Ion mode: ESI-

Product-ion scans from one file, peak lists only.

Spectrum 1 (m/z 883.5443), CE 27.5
61.987(100);71.013(6);79.956(4);80.964(9)
85.028(5);89.023(2);101.023(4);113.024(2)
161.045(2);164.986(2);171.102(8);211.134(9)
225.008(2);229.144(4);235.082(11);253.093(17)
277.218(61);278.221(5);291.197(4);309.208(8)
327.218(43);328.223(3);545.297(4);563.308(5)

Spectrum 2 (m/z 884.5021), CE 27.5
61.987(100)

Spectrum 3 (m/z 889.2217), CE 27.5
83.013(4);97.028(5);109.029(20);123.044(13)
125.024(100);133.029(4);135.029(4);137.024(24)
149.024(7);151.039(14);161.024(31);161.060(4)
164.011(5);165.019(5);175.039(11);177.019(7)
187.040(8);203.071(10);205.051(7);245.045(5)
245.082(15);255.030(11);256.037(5);273.041(5)
281.047(5);287.057(13);289.072(58);299.057(7)
339.087(4);407.078(56);408.079(5);425.089(56)
426.091(5);451.104(18);577.136(56);578.140(7)

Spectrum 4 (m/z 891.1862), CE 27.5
63.023(13);65.002(14);83.013(12);107.013(27)
125.024(10);151.003(100);169.014(21);178.998(79)
193.014(19);213.055(16);219.030(20);227.035(14)
229.051(10);239.035(31);241.051(29);267.030(26)
300.027(11);301.033(9);365.065(9);375.052(55)
391.047(9);393.062(34);401.032(18);403.047(43)
419.042(25);421.057(65);429.027(14);447.036(13)
447.094(11);465.047(98);466.052(9);565.064(49)
583.074(42);773.159(81);774.165(11);891.185(57)

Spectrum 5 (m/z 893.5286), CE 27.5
83.049(6);163.112(5);165.128(3);209.118(100)
210.122(4);227.129(45);228.132(2)

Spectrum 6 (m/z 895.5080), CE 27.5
71.013(9);83.049(4);87.008(4);89.024(6)
97.065(4);101.023(8);111.081(18);113.024(4)
125.097(7);137.096(6);161.045(4);163.113(9)
165.128(3);169.123(5);185.118(8);191.144(8)
197.118(86);209.118(20);211.134(14);225.114(4)
235.083(8);237.114(5);245.191(17);253.093(34)
263.202(7);265.182(5);271.172(4);289.182(88)
290.184(6);291.197(35);307.192(87);308.196(4)
309.208(100);310.211(5);525.270(4);543.281(4)

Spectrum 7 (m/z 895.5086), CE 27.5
71.013(10);85.028(4);87.008(4);89.023(5)
97.065(5);101.023(9);111.081(13);113.023(5)
125.096(4);163.112(8);165.128(4);167.108(4)
169.123(6);181.122(4);185.118(7);191.144(8)
197.118(69);199.133(5);209.118(17);211.133(12)
235.082(7);237.113(4);245.191(15);253.093(32)
263.202(12);289.182(70);291.198(19);307.192(80)
308.196(6);309.208(100);310.211(7);445.210(3)
525.270(3);543.280(6);545.299(4);835.485(4)

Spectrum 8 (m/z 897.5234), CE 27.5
71.013(3);101.024(5);111.081(13);113.024(3)
169.123(5);197.118(65);198.121(2);199.134(3)
211.134(11);235.082(3);253.093(23);263.201(4)
291.197(22);309.208(100);310.211(7);527.287(2)
545.295(6);601.411(2)

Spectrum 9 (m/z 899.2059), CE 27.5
109.029(18);121.028(2);123.044(9);133.029(3)
147.045(2);151.003(8);151.039(5);161.024(6)
177.019(17);178.998(3);189.019(38);190.027(9)
191.035(8);203.035(4);216.006(6);217.014(29)
218.021(2);219.030(10);231.030(10);243.030(5)
255.030(13);271.025(20);272.030(4);299.055(4)
300.028(40);301.035(32);302.036(7);303.040(4)
341.067(75);342.070(5);447.094(45);448.098(8)
449.099(7);450.102(5);451.104(100);452.108(10)

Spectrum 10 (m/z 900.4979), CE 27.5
62.984(21);79.956(32);80.964(100);94.980(22)
197.118(51);198.122(32);225.007(37);277.218(26)
293.212(24);310.212(47);311.214(20);336.995(21)
341.242(20);423.730(24)

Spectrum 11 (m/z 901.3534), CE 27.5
96.959(13);109.028(4);121.029(8);149.024(4)
151.004(8);163.003(11);178.998(4);189.991(7)
231.066(7);257.046(4);259.061(3);271.026(8)
283.026(3);284.032(3);285.041(16);299.020(6)
300.028(7);301.034(3);313.036(11);314.044(10)
329.139(3);340.022(7);341.030(4);346.033(4)
353.066(4);373.129(7);374.137(3);381.099(37)
382.103(5);443.208(4);523.165(6);524.169(9)
593.241(33);594.244(4);608.138(4);901.351(100)

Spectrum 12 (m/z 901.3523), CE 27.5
65.002(5);71.013(4);96.959(5);109.029(3)
121.029(15);149.024(4);151.003(12);175.003(4)
178.998(5);199.040(5);209.118(6);227.035(4)
243.030(10);255.030(15);271.025(57);273.113(7)
293.213(5);299.020(77);299.092(7);300.028(61)
301.035(24);317.103(12);325.036(5);397.136(3)
399.219(4);423.143(4);443.208(18);463.141(3)
467.136(16);485.329(7);593.240(30);594.242(5)
607.129(4);608.140(24);609.148(26);901.350(100)

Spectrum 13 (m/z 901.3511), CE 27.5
65.002(4);96.959(4);109.028(4);121.029(11)
125.024(4);136.016(4);137.024(6);149.024(6)
163.003(10);164.011(4);175.004(5);176.011(4)
187.076(3);189.991(6);203.035(5);231.066(14)
271.026(4);285.041(5);299.020(4);300.027(5)
312.028(9);313.036(28);314.042(7);325.036(5)
329.139(5);340.023(5);373.130(13);381.099(21)
382.106(5);443.208(4);523.162(14);524.167(7)
553.285(22);593.240(21);594.241(4);901.350(100)

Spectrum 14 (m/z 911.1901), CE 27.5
107.013(2);109.029(2);110.000(5);111.008(3)
137.995(3);139.003(10);151.003(9);163.003(3)
165.990(8);166.998(5);178.998(7);199.040(2)
227.035(4);242.023(2);243.030(6);255.030(10)
270.018(3);271.025(35);272.030(3);287.020(12)
299.020(11);300.028(31);301.036(23);315.015(2)
316.023(47);317.030(40);318.035(2);447.094(46)
448.098(3);462.081(2);463.089(100);464.092(7)

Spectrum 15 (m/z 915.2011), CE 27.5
107.013(2);109.029(15);123.044(7);133.029(2)
135.029(3);147.045(2);151.003(9);151.039(4)
161.024(4);163.003(3);177.019(15);178.998(5)
189.019(32);190.026(7);191.035(7);203.035(4)
216.006(5);217.014(28);219.030(11);227.035(2)
231.030(9);243.030(6);255.030(19);271.025(42)
272.031(3);300.028(81);301.035(36);302.037(3)
316.023(3);341.067(70);342.071(5);451.104(100)
452.107(9);463.089(91);464.092(8);465.096(2)

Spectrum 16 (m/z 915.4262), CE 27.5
151.003(4);178.998(3);189.019(2);217.014(2)
226.027(3);243.030(9);254.023(4);255.030(6)
271.025(40);272.030(4);300.028(51);301.035(14)
341.067(5);451.104(8);463.089(100);464.092(8)

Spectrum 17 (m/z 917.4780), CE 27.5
71.013(18);73.028(2);83.049(7);85.028(4)
87.008(3);89.023(12);96.959(7);97.029(4)
101.024(11);111.081(5);113.024(7);119.034(3)
125.024(6);161.045(3);163.112(5);165.128(4)
171.102(4);179.056(5);197.118(27);209.118(100)
210.122(4);211.134(7);227.129(15);235.082(5)
291.197(23);293.212(3);309.208(77);310.211(5)
315.016(4);316.023(3);379.125(5);397.136(41)
398.139(2);415.146(16);607.261(2);707.351(2)

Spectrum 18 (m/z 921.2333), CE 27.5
151.003(6);178.998(3);243.030(4);255.030(13)
271.025(27);272.030(2);300.028(59);301.035(25)
609.147(100);610.151(12)

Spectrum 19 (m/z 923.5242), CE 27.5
71.013(11);83.049(4);85.028(3);87.008(3)
89.023(10);96.959(6);101.024(9);113.023(6)
119.034(3);125.024(4);161.046(3);163.113(4)
179.056(3);209.118(100);210.121(4);227.129(11)
235.083(4);255.233(40);287.078(2);305.089(2)
379.125(12);397.136(33);415.146(7);589.251(3)
607.262(5)

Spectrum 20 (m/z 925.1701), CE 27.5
65.002(14);83.013(10);107.013(28);124.015(7)
125.023(5);151.003(87);152.011(17);153.019(6)
169.014(18);178.998(100);193.014(13);199.040(5)
227.035(11);243.030(6);255.029(6);259.025(9)
269.010(5);271.026(9);272.033(11);273.041(9)
281.009(5);283.025(11);287.021(7);298.013(15)
299.019(18);311.020(6);315.016(8);325.035(9)
327.015(10);349.035(5);365.030(5);391.046(5)
433.022(6);435.035(6);779.112(12);925.170(92)

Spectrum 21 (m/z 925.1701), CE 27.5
65.002(9);83.013(8);107.013(18);124.016(5)
151.003(83);152.011(17);153.019(7);169.014(15)
178.998(100);193.014(11);199.040(5);227.036(6)
243.030(6);255.029(5);259.024(8);269.010(5)
271.025(9);272.033(11);273.041(8);283.025(12)
287.020(5);298.013(15);299.021(18);311.020(5)
315.017(8);325.035(7);327.015(8);349.036(5)
365.030(5);391.047(5);433.022(5);435.037(8)
445.077(6);451.031(5);779.113(5);925.169(77)

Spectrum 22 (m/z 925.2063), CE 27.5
107.013(2);151.003(9);163.003(2);178.998(5)
243.030(7);255.030(13);271.025(30);272.030(2)
287.021(3);300.028(48);301.036(37);302.039(2)
315.016(4);330.039(5);331.046(4);447.094(100)
448.098(8);477.107(16)

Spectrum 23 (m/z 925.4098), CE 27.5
71.013(96);72.992(6);73.028(5);83.013(3)
83.049(2);85.028(19);87.008(5);89.023(100)
95.013(6);101.023(42);113.024(38);119.034(34)
125.024(2);131.034(5);143.034(12);149.045(3)
161.045(15);179.056(50);405.278(2);449.270(8)
467.281(80);468.284(8);647.344(4);671.344(5)
677.355(23);678.356(2)

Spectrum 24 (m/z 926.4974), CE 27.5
71.013(27);101.024(23);110.088(19);113.024(22)
209.118(100);210.122(88);211.122(23);255.233(53)
256.237(42);379.127(28);397.136(52);398.137(36)
399.142(28);469.332(26)

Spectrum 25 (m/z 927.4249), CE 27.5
71.013(22);73.028(4);83.013(3);83.049(2)
85.028(6);89.023(11);101.023(14);113.023(8)
119.034(4);125.023(2);151.003(2);178.998(2)
203.056(4);271.025(2);300.027(2);301.036(4)
405.280(7);447.093(2);449.266(2);463.088(2)
499.308(7);513.320(2);559.329(2);661.361(8)
675.374(2);679.371(100);680.374(16);693.386(7)
721.382(45);722.382(8);823.408(2)

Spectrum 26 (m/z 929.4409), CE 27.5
71.013(15);73.028(3);85.028(5);89.023(8)
101.023(10);113.024(5);119.034(4);377.286(2)
407.296(7);475.344(3);501.323(2);681.386(100)
682.391(16);695.401(2);723.398(16);724.401(3)

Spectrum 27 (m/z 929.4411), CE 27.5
71.013(12);73.028(2);85.028(4);89.023(7)
101.023(9);113.024(5);119.034(3);407.297(5)
475.345(2);681.387(100);682.391(14);695.403(3)
723.397(13);724.399(2)

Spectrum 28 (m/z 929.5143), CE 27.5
71.013(17);73.028(2);85.028(4);87.008(4)
89.023(13);97.029(2);101.023(13);113.024(7)
119.034(4);125.024(5);143.034(3);161.045(4)
179.056(3);183.138(7);211.134(100);212.137(5)
235.083(5);277.218(63);278.221(4);305.089(2)
379.126(12);397.136(45);398.140(3);415.147(8)
591.266(6);609.279(5);657.349(3);675.362(5)

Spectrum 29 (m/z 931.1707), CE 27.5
151.003(7);163.003(2);178.998(4);243.031(3)
255.030(10);271.025(19);300.028(45);301.036(35)
302.039(2);447.094(100);448.097(9)

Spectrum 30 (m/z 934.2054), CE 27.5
85.028(4);107.013(4);151.003(14);160.039(5)
169.014(3);178.998(15);191.020(2);227.035(3)
243.031(6);255.029(10);267.030(2);271.025(31)
272.032(6);294.043(2);295.025(4);299.020(46)
300.028(36);301.035(32);302.039(6);310.034(2)
313.036(8);322.036(4);339.039(23);340.046(14)
446.087(12);447.094(47);448.097(16);449.098(3)
486.105(100);487.108(8)
